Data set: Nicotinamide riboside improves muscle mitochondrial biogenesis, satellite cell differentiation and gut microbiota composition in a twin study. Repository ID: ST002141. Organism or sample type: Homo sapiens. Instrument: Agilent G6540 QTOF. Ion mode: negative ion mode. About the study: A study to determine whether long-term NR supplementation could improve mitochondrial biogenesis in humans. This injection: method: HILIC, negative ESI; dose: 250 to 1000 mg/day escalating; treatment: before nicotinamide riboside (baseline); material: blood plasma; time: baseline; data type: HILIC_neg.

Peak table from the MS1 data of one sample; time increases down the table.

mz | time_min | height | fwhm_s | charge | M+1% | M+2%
877.010 | 0.08 | 7.9e2 | 3 | - | - | -
380.995 | 0.11 | 9.4e2 | 4 | - | - | -
370.996 | 0.12 | 1.0e3 | 16 | - | - | -
691.001 | 0.12 | 9.7e2 | 7 | - | - | -
322.993 | 0.13 | 1.0e3 | 4 | - | - | -
745.004 | 0.13 | 1.0e3 | 9 | - | - | -
724.994 | 0.13 | 8.1e2 | 6 | - | - | -
223.000 | 0.14 | 7.8e2 | 6 | - | - | -
472.994 | 0.15 | 1.2e3 | 5 | - | - | -
392.994 | 0.15 | 1.2e3 | 17 | - | - | -
528.996 | 0.15 | 1.1e3 | 10 | - | - | -
598.998 | 0.15 | 1.1e3 | 7 | - | - | -
274.995 | 0.15 | 1.0e3 | 2 | - | - | -
614.997 | 0.16 | 1.1e3 | 15 | - | - | -
633.007 | 0.16 | 1.1e3 | 7 | - | - | -
575.001 | 0.16 | 1.0e3 | 5 | - | - | -
544.992 | 0.16 | 9.1e2 | 8 | - | - | -
709.003 | 0.16 | 8.5e2 | 5 | - | - | -
550.998 | 0.17 | 1.1e3 | 14 | - | - | -
823.002 | 0.17 | 1.0e3 | 13 | - | - | -
259.001 | 0.17 | 9.9e2 | 4 | - | - | -
872.998 | 0.17 | 9.6e2 | 4 | - | - | -
651.007 | 0.17 | 9.6e2 | 7 | - | - | -
512.999 | 0.18 | 1.2e3 | 13 | - | - | -
927.013 | 0.18 | 9.3e2 | 5 | - | - | -
312.992 | 0.19 | 8.2e2 | 6 | - | - | -
663.004 | 0.20 | 9.6e2 | 10 | - | - | -
322.998 | 0.20 | 9.4e2 | 4 | - | - | -
941.007 | 0.21 | 8.4e2 | 9 | - | - | -
386.994 | 0.22 | 1.2e3 | 17 | - | - | -
799.010 | 0.22 | 1.1e3 | 17 | - | - | -
484.999 | 0.22 | 1.0e3 | 6 | - | - | -
891.007 | 0.22 | 9.6e2 | 10 | - | - | -
236.981 | 0.23 | 8.8e2 | 18 | - | - | -
380.998 | 0.24 | 9.9e2 | 4 | - | - | -
761.015 | 0.24 | 8.1e2 | 6 | - | - | -
991.018 | 0.24 | 8.0e2 | 7 | - | - | -
402.995 | 0.25 | 1.1e3 | 4 | - | - | -
446.993 | 0.25 | 9.8e2 | 8 | - | - | -
226.990 | 0.25 | 9.3e2 | 5 | - | - | -
290.999 | 0.25 | 8.9e2 | 7 | - | - | -
342.997 | 0.26 | 1.1e3 | 10 | - | - | -
580.997 | 0.26 | 1.0e3 | 12 | - | - | -
354.987 | 0.26 | 1.0e3 | 6 | - | - | -
911.001 | 0.26 | 8.2e2 | 12 | - | - | -
410.989 | 0.27 | 1.1e3 | 6 | - | - | -
599.005 | 0.27 | 1.1e3 | 6 | - | - | -
558.994 | 0.27 | 8.5e2 | 5 | - | - | -
453.001 | 0.28 | 1.2e3 | 6 | - | - | -
274.994 | 0.28 | 9.3e2 | 5 | - | - | -
821.002 | 0.28 | 9.0e2 | 10 | - | - | -
851.012 | 0.28 | 7.8e2 | 4 | - | - | -
607.002 | 0.29 | 1.1e3 | 10 | - | - | -
316.989 | 0.29 | 1.1e3 | 13 | - | - | -
721.007 | 0.29 | 8.7e2 | 4 | - | - | -
861.010 | 0.29 | 8.4e2 | 6 | - | - | -
743.004 | 0.29 | 8.0e2 | 3 | - | - | -
450.987 | 0.30 | 1.0e3 | 7 | - | - | -
801.011 | 0.30 | 8.6e2 | 16 | - | - | -
831.011 | 0.30 | 8.4e2 | 6 | 1 | 50 | -
447.001 | 0.31 | 8.4e2 | 4 | - | - | -
535.005 | 0.32 | 9.2e2 | 6 | - | - | -
1097.003 | 0.32 | 8.1e2 | 4 | - | - | -
722.995 | 0.33 | 1.1e3 | 7 | - | - | -
566.992 | 0.35 | 1.1e3 | 7 | - | - | -
421.000 | 0.35 | 1.1e3 | 7 | - | - | -
404.994 | 0.35 | 1.0e3 | 4 | - | - | -
412.996 | 0.35 | 9.9e2 | 8 | - | - | -
765.001 | 0.35 | 9.9e2 | 10 | - | - | -
606.994 | 0.35 | 9.3e2 | 6 | - | - | -
686.993 | 0.35 | 8.6e2 | 4 | - | - | -
250.994 | 0.36 | 1.2e3 | 15 | - | - | -
745.007 | 0.36 | 1.1e3 | 9 | - | - | -
310.995 | 0.36 | 9.0e2 | 15 | - | - | -
781.002 | 0.36 | 8.0e2 | 17 | - | - | -
488.989 | 0.37 | 1.2e3 | 7 | - | - | -
715.002 | 0.37 | 1.1e3 | 16 | - | - | -
574.995 | 0.37 | 9.3e2 | 4 | - | - | -
168.990 | 0.37 | 7.9e2 | 9 | - | - | -
616.993 | 0.38 | 1.1e3 | 7 | - | - | -
119.036 | 0.38 | 9.7e2 | 17 | - | - | -
510.993 | 0.38 | 8.9e2 | 5 | - | - | -
286.987 | 0.38 | 8.8e2 | 6 | - | - | -
1205.237 | 0.41 | 1.1e3 | 2 | - | - | -
402.993 | 0.41 | 9.3e2 | 5 | - | - | -
292.989 | 0.44 | 1.1e3 | 20 | - | - | -
709.006 | 0.44 | 1.1e3 | 11 | - | - | -
897.006 | 0.44 | 1.1e3 | 22 | - | - | -
833.008 | 0.44 | 9.0e2 | 28 | - | - | -
905.007 | 0.44 | 7.8e2 | 14 | - | - | -
745.001 | 0.45 | 1.2e3 | 31 | - | - | -
632.995 | 0.45 | 1.2e3 | 11 | - | - | -
823.006 | 0.45 | 1.1e3 | 10 | - | - | -
851.006 | 0.45 | 1.1e3 | 16 | - | - | -
771.007 | 0.45 | 1.1e3 | 25 | - | - | -
725.003 | 0.45 | 1.1e3 | 10 | - | - | -
831.004 | 0.45 | 1.1e3 | 9 | - | - | -
757.007 | 0.45 | 1.1e3 | 30 | - | - | -
827.007 | 0.45 | 1.0e3 | 15 | - | - | -
801.014 | 0.45 | 1.0e3 | 6 | - | - | -
879.010 | 0.45 | 9.6e2 | 31 | - | - | -
953.007 | 0.45 | 9.0e2 | 12 | - | - | -
847.007 | 0.45 | 9.0e2 | 64 | - | - | -
883.008 | 0.45 | 8.9e2 | 28 | - | - | -
865.012 | 0.45 | 8.8e2 | 17 | - | - | -
919.010 | 0.45 | 8.5e2 | 21 | - | - | -
979.015 | 0.45 | 8.3e2 | 7 | - | - | -
575.004 | 0.46 | 1.2e3 | 7 | - | - | -
474.999 | 0.46 | 1.2e3 | 11 | - | - | -
743.005 | 0.46 | 1.2e3 | 34 | - | - | -
739.008 | 0.46 | 1.2e3 | 20 | - | - | -
755.002 | 0.46 | 1.2e3 | 4 | - | - | -
793.008 | 0.46 | 1.1e3 | 13 | - | - | -
176.999 | 0.46 | 1.1e3 | 5 | - | - | -
801.002 | 0.46 | 1.1e3 | 14 | - | - | -
328.998 | 0.46 | 1.1e3 | 7 | - | - | -
727.007 | 0.46 | 1.1e3 | 5 | - | - | -
871.006 | 0.46 | 1.0e3 | 13 | - | - | -
208.984 | 0.46 | 1.0e3 | 17 | - | - | -
881.009 | 0.46 | 9.8e2 | 18 | - | - | -
873.008 | 0.46 | 9.8e2 | 31 | - | - | -
815.007 | 0.46 | 9.5e2 | 56 | - | - | -
903.008 | 0.46 | 7.8e2 | 18 | - | - | -
647.001 | 0.47 | 1.2e3 | 22 | - | - | -
809.006 | 0.47 | 1.2e3 | 7 | - | - | -
675.006 | 0.47 | 1.2e3 | 18 | - | - | -
909.010 | 0.47 | 1.2e3 | 5 | - | - | -
751.006 | 0.47 | 1.2e3 | 16 | - | - | -
825.007 | 0.47 | 1.1e3 | 41 | - | - | -
867.008 | 0.47 | 1.1e3 | 22 | - | - | -
761.005 | 0.47 | 1.1e3 | 43 | - | - | -
224.998 | 0.47 | 1.1e3 | 6 | - | - | -
805.009 | 0.47 | 1.1e3 | 14 | - | - | -
288.997 | 0.47 | 1.1e3 | 3 | - | - | -
799.004 | 0.47 | 1.1e3 | 29 | - | - | -
659.002 | 0.47 | 1.1e3 | 34 | - | - | -
775.003 | 0.47 | 1.1e3 | 45 | - | - | -
723.005 | 0.47 | 1.1e3 | 20 | - | - | -
783.003 | 0.47 | 1.1e3 | 24 | - | - | -
835.004 | 0.47 | 1.0e3 | 35 | - | - | -
272.995 | 0.47 | 9.8e2 | 15 | - | - | -
875.009 | 0.47 | 9.6e2 | 45 | - | - | -
1009.010 | 0.47 | 9.0e2 | 20 | - | - | -
973.013 | 0.47 | 8.7e2 | 21 | - | - | -
961.018 | 0.47 | 8.7e2 | 8 | - | - | -
939.012 | 0.47 | 8.7e2 | 13 | - | - | -
955.012 | 0.47 | 8.7e2 | 20 | - | - | -
999.010 | 0.47 | 7.8e2 | 21 | - | - | -
715.008 | 0.48 | 1.2e3 | 7 | - | - | -
857.008 | 0.48 | 1.1e3 | 13 | - | - | -
777.013 | 0.48 | 1.1e3 | 5 | - | - | -
917.003 | 0.48 | 1.1e3 | 18 | - | - | -
837.003 | 0.48 | 1.1e3 | 18 | - | - | -
748.999 | 0.48 | 1.1e3 | 10 | - | - | -
841.008 | 0.48 | 1.1e3 | 34 | - | - | -
791.004 | 0.48 | 9.8e2 | 24 | - | - | -
853.007 | 0.48 | 9.4e2 | 41 | - | - | -
817.005 | 0.48 | 9.2e2 | 22 | - | - | -
915.009 | 0.48 | 8.4e2 | 9 | - | - | -
981.014 | 0.48 | 8.3e2 | 5 | - | - | -
929.006 | 0.48 | 8.2e2 | 17 | - | - | -
945.013 | 0.48 | 8.1e2 | 5 | - | - | -
921.002 | 0.48 | 8.0e2 | 3 | - | - | -
835.010 | 0.48 | 8.0e2 | 12 | - | - | -
687.003 | 0.49 | 1.2e3 | 21 | - | - | -
364.991 | 0.49 | 1.1e3 | 10 | - | - | -
831.011 | 0.49 | 1.1e3 | 7 | - | - | -
859.004 | 0.49 | 1.1e3 | 24 | - | - | -
1013.009 | 0.49 | 1.1e3 | 5 | - | - | -
753.009 | 0.49 | 1.0e3 | 9 | - | - | -
1059.004 | 0.49 | 9.9e2 | 6 | - | - | -
777.002 | 0.49 | 9.3e2 | 31 | - | - | -
895.000 | 0.49 | 8.8e2 | 8 | - | - | -
983.011 | 0.49 | 8.4e2 | 23 | - | - | -
298.997 | 0.50 | 1.2e3 | 10 | - | - | -
622.996 | 0.50 | 1.2e3 | 9 | - | - | -
863.009 | 0.50 | 1.1e3 | 45 | - | - | -
907.006 | 0.50 | 1.1e3 | 10 | - | - | -
807.007 | 0.50 | 9.9e2 | 38 | - | - | -
282.995 | 0.50 | 9.7e2 | 12 | - | - | -
923.011 | 0.50 | 8.2e2 | 7 | - | - | -
887.007 | 0.51 | 1.2e3 | 22 | - | - | -
410.994 | 0.51 | 1.1e3 | 4 | - | - | -
606.998 | 0.51 | 1.1e3 | 17 | - | - | -
424.995 | 0.51 | 1.0e3 | 5 | - | - | -
943.011 | 0.51 | 1.0e3 | 7 | - | - | -
310.996 | 0.51 | 1.0e3 | 4 | - | - | -
899.001 | 0.51 | 9.6e2 | 7 | - | - | -
247.000 | 0.51 | 9.4e2 | 15 | - | - | -
1021.004 | 0.51 | 8.1e2 | 15 | - | - | -
428.992 | 0.52 | 1.1e3 | 7 | - | - | -
755.004 | 0.52 | 1.1e3 | 33 | - | - | -
937.009 | 0.52 | 1.1e3 | 9 | - | - | -
861.006 | 0.52 | 9.4e2 | 9 | - | - | -
975.007 | 0.52 | 8.0e2 | 4 | - | - | -
1003.007 | 0.52 | 7.9e2 | 7 | - | - | -
266.991 | 0.52 | 7.9e2 | 6 | - | - | -
524.993 | 0.53 | 1.1e3 | 17 | - | - | -
735.003 | 0.53 | 1.1e3 | 27 | - | - | -
953.018 | 0.53 | 9.6e2 | 3 | - | - | -
